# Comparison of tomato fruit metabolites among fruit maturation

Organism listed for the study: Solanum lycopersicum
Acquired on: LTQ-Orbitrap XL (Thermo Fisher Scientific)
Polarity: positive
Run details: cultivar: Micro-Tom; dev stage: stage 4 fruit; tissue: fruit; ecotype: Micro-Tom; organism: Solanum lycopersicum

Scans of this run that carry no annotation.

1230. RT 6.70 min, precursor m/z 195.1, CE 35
{"mz": [194.7], "intensity": [1000]}

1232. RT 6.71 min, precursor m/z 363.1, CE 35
{"mz": [114.6,230.7,326.6,344.6], "intensity": [383,214,1000,472]}

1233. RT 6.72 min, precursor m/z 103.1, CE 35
{"mz": [102.5,103.5], "intensity": [1000,257]}

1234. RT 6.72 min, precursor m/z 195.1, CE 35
{"mz": [194.7], "intensity": [1000]}

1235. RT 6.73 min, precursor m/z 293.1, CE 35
{"mz": [292.7], "intensity": [1000]}

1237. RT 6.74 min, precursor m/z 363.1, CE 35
{"mz": [114.5,230.7,326.6,344.6], "intensity": [330,222,1000,509]}

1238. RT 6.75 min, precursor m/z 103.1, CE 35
{"mz": [102.5,103.5], "intensity": [1000,215]}

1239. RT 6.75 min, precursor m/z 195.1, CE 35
{"mz": [194.6], "intensity": [1000]}

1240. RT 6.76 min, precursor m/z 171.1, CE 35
{"mz": [148.0], "intensity": [1000]}

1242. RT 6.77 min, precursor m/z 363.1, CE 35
{"mz": [114.5,230.6,326.6,344.5,363.3], "intensity": [371,220,1000,515,39]}

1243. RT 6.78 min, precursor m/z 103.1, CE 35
{"mz": [102.5,103.5], "intensity": [1000,310]}

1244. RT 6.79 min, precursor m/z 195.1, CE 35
{"mz": [194.6], "intensity": [1000]}

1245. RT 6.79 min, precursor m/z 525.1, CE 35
{"mz": [212.6,326.7,338.4,356.6,362.6,374.0,374.6], "intensity": [33,83,20,31,1000,22,36]}

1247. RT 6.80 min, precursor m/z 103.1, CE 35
{"mz": [84.7,103.5], "intensity": [35,1000]}

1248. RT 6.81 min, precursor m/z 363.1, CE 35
{"mz": [114.5,230.7,316.7,326.6,344.6,363.4], "intensity": [301,172,27,1000,447,94]}

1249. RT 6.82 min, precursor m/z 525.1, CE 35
{"mz": [212.6,326.7,356.5,362.6,374.5], "intensity": [33,85,29,1000,46]}

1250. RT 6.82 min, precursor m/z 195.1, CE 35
{"mz": [194.6], "intensity": [1000]}

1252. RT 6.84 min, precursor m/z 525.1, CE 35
{"mz": [212.6,326.7,356.4,362.6,374.5,524.8], "intensity": [29,81,27,1000,43,22]}

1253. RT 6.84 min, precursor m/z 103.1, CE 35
{"mz": [102.5,103.6], "intensity": [1000,296]}

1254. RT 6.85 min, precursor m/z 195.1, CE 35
{"mz": [194.6], "intensity": [1000]}

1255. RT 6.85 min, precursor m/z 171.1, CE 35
{"mz": [170.6,171.6], "intensity": [1000,22]}

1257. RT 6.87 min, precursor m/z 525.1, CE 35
{"mz": [212.5,326.6,356.5,362.6,374.5], "intensity": [31,81,24,1000,56]}

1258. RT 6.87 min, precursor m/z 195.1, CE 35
{"mz": [194.6], "intensity": [1000]}

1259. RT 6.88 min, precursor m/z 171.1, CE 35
{"mz": [170.6], "intensity": [1000]}

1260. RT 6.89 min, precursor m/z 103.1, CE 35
{"mz": [102.5,103.5], "intensity": [1000,304]}

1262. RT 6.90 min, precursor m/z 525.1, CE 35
{"mz": [212.6,326.6,356.4,362.5,374.4], "intensity": [35,86,27,1000,53]}

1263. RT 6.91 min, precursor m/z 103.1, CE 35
{"mz": [102.5,103.5], "intensity": [1000,280]}

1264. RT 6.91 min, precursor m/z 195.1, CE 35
{"mz": [176.9], "intensity": [1000]}

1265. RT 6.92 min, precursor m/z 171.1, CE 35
{"mz": [170.6], "intensity": [1000]}

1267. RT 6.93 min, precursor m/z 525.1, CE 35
{"mz": [212.6,326.7,344.5,356.4,362.6,374.4], "intensity": [34,88,21,31,1000,43]}

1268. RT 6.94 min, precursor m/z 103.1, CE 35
{"mz": [102.5,103.6], "intensity": [1000,222]}

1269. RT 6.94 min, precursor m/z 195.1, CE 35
{"mz": [106.9], "intensity": [1000]}

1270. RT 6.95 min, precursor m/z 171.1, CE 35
{"mz": [152.9,171.5], "intensity": [3,1000]}

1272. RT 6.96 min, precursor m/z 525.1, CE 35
{"mz": [212.6,326.7,344.4,345.5,356.5,362.6,374.3,507.1], "intensity": [25,82,37,51,24,1000,49,21]}

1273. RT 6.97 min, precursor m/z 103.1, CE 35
{"mz": [102.5,103.6], "intensity": [1000,249]}

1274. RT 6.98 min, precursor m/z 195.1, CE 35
{"mz": [190.9,193.2], "intensity": [1000,524]}

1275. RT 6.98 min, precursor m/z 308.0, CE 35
{"mz": [245.2,247.8,268.0,272.0,272.8,290.2,290.9], "intensity": [64,230,125,104,500,1000,800]}

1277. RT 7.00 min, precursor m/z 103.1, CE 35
{"mz": [102.5,103.5], "intensity": [1000,285]}

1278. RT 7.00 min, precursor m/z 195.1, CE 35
{"mz": [194.6], "intensity": [1000]}

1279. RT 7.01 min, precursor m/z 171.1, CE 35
{"mz": [170.6,171.6], "intensity": [1000,24]}
